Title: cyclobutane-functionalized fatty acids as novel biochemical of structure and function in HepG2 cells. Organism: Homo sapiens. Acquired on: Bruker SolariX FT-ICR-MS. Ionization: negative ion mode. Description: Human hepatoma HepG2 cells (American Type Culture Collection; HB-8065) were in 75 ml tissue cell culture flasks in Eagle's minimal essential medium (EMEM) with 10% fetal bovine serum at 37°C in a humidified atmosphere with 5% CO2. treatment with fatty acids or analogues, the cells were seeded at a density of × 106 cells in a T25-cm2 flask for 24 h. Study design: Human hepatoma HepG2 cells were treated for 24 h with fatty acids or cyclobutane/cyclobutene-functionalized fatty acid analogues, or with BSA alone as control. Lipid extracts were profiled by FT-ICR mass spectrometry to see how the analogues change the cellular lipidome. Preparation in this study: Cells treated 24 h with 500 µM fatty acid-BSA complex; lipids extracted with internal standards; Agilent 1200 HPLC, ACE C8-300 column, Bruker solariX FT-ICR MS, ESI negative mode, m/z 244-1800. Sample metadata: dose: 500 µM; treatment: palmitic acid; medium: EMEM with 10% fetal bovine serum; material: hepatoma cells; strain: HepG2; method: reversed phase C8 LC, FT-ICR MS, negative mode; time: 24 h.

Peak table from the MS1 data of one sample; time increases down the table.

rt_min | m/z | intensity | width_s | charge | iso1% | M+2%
22.03 | 671.068 | 1.3e5 | 32 | - | - | -
22.06 | 297.287 | 8.7e4 | 13 | - | - | -
22.07 | 617.538 | 1.1e5 | 14 | - | - | -
22.07 | 357.313 | 6.8e4 | 13 | - | - | -
22.16 | 832.589 | 9.9e4 | 12 | - | - | -
22.19 | 825.527 | 1.4e5 | 21 | - | - | -
22.21 | 807.558 | 1.1e5 | 22 | - | - | -
22.22 | 774.511 | 1.1e5 | 9 | - | - | -
22.22 | 828.556 | 7.7e4 | 7 | - | - | -
22.24 | 830.549 | 1.1e5 | 12 | - | - | -
22.27 | 777.530 | 1.1e5 | 12 | - | - | -
22.34 | 568.352 | 9.5e4 | 15 | - | - | -
22.36 | 776.583 | 1.0e5 | 6 | - | - | -
22.36 | 833.590 | 9.5e4 | 8 | - | - | -
22.39 | 827.084 | 1.1e5 | 41 | - | - | -
22.43 | 791.468 | 1.0e5 | 9 | - | - | -
22.46 | 568.351 | 7.0e4 | 7 | - | - | -
22.51 | 802.541 | 1.2e5 | 21 | - | - | -
22.51 | 830.550 | 9.3e4 | 11 | - | - | -
22.55 | 825.527 | 9.0e4 | 16 | - | - | -
22.57 | 746.537 | 1.4e5 | 26 | - | - | -
22.57 | 776.581 | 1.1e5 | 13 | - | - | -
22.57 | 276.875 | 6.6e4 | 24 | - | - | -
22.65 | 780.548 | 1.3e5 | 20 | - | - | -
22.65 | 777.529 | 1.1e5 | 19 | - | - | -
22.65 | 671.069 | 1.0e5 | 6 | - | - | -
22.68 | 1566.081 | 9.1e4 | 6 | - | - | -
22.73 | 402.298 | 7.2e4 | 37 | - | - | -
22.83 | 749.499 | 8.3e4 | 10 | - | - | -
22.92 | 832.575 | 8.4e4 | 7 | - | - | -
23.01 | 671.069 | 1.1e5 | 11 | - | - | -
23.06 | 855.481 | 1.2e5 | 10 | - | - | -
23.10 | 297.278 | 1.1e5 | 13 | - | - | -
23.28 | 805.540 | 1.0e5 | 4 | - | - | -
23.34 | 856.585 | 1.1e5 | 13 | - | - | -
23.37 | 297.278 | 1.0e5 | 35 | - | - | -
23.39 | 745.534 | 1.0e5 | 23 | - | - | -
23.39 | 804.526 | 9.8e4 | 16 | - | - | -
23.39 | 268.537 | 8.5e4 | 56 | - | - | -
23.40 | 671.068 | 1.0e5 | 27 | - | - | -
23.43 | 827.084 | 1.0e5 | 20 | - | - | -
23.45 | 780.549 | 9.5e4 | 56 | - | - | -
23.48 | 805.540 | 1.3e5 | 22 | - | - | -
23.57 | 258.186 | 5.8e4 | 14 | - | - | -
23.58 | 722.482 | 1.2e5 | 26 | - | - | -
23.66 | 735.464 | 8.7e4 | 7 | - | - | -
23.67 | 774.529 | 8.8e4 | 7 | - | - | -
23.70 | 734.461 | 1.3e5 | 13 | - | - | -
23.70 | 775.579 | 9.5e4 | 7 | - | - | -
23.76 | 832.575 | 1.1e5 | 33 | - | - | -
23.78 | 771.500 | 1.3e5 | 18 | - | - | -
23.80 | 441.779 | 5.4e4 | 6 | - | - | -
23.83 | 822.514 | 7.1e4 | 6 | - | - | -
23.86 | 277.851 | 9.2e4 | 13 | - | - | -
23.88 | 805.540 | 1.1e5 | 14 | - | - | -
23.91 | 747.549 | 8.2e4 | 5 | - | - | -
23.94 | 671.068 | 9.3e4 | 22 | - | - | -
23.95 | 804.526 | 8.7e4 | 20 | - | - | -
24.03 | 802.543 | 1.1e5 | 14 | - | - | -
24.15 | 721.487 | 1.4e5 | 11 | - | - | -
24.16 | 627.443 | 1.0e5 | 17 | - | - | -
24.19 | 984.564 | 1.1e5 | 7 | - | - | -
24.22 | 671.068 | 1.3e5 | 44 | - | - | -
24.27 | 786.489 | 8.3e4 | 13 | - | - | -
24.28 | 832.591 | 8.7e4 | 7 | - | - | -
24.30 | 847.513 | 1.3e5 | 22 | - | - | -
24.30 | 856.585 | 9.9e4 | 12 | - | - | -
24.30 | 780.549 | 8.9e4 | 5 | - | - | -
24.30 | 268.538 | 5.9e4 | 8 | - | - | -
24.31 | 555.474 | 7.5e4 | 10 | - | - | -
24.33 | 802.542 | 1.1e5 | 22 | - | - | -
24.34 | 711.465 | 1.2e5 | 20 | - | - | -
24.34 | 244.170 | 1.1e5 | 13 | 3 | 54 | -
24.36 | 734.537 | 1.3e5 | 30 | - | - | -
24.36 | 297.278 | 1.2e5 | 21 | - | - | -
24.37 | 736.454 | 1.3e5 | 9 | - | - | -
24.37 | 429.778 | 7.4e4 | 9 | - | - | -
24.42 | 799.530 | 1.1e5 | 8 | - | - | -
24.43 | 1745.984 | 1.3e5 | 6 | - | - | -
24.48 | 810.501 | 1.3e5 | 17 | - | - | -
24.51 | 714.538 | 1.1e5 | 7 | - | - | -
24.52 | 660.448 | 1.2e5 | 13 | - | - | -
24.52 | 835.469 | 9.1e4 | 6 | - | - | -
24.52 | 686.446 | 8.2e4 | 6 | - | - | -
24.54 | 442.769 | 1.2e5 | 11 | - | - | -
24.54 | 177.120 | 1.1e5 | 8 | - | - | -
24.54 | 417.778 | 7.9e4 | 4 | - | - | -
24.57 | 832.576 | 1.4e5 | 33 | - | - | -
24.57 | 1572.953 | 1.2e5 | 4 | 1 | 81 | -
24.60 | 1725.007 | 9.6e4 | 6 | - | - | -
24.61 | 228.834 | 1.2e5 | 12 | - | - | -
24.63 | 775.514 | 1.2e5 | 18 | - | - | -
24.64 | 430.786 | 9.8e4 | 12 | - | - | -
24.64 | 828.545 | 9.4e4 | 15 | - | - | -
24.69 | 734.537 | 1.4e5 | 10 | - | - | -
24.72 | 569.489 | 8.2e4 | 9 | - | - | -
24.73 | 724.476 | 1.4e5 | 15 | - | - | -
24.73 | 237.506 | 7.0e4 | 7 | - | - | -
24.78 | 859.669 | 7.6e4 | 6 | - | - | -
24.79 | 712.493 | 1.1e5 | 9 | - | - | -
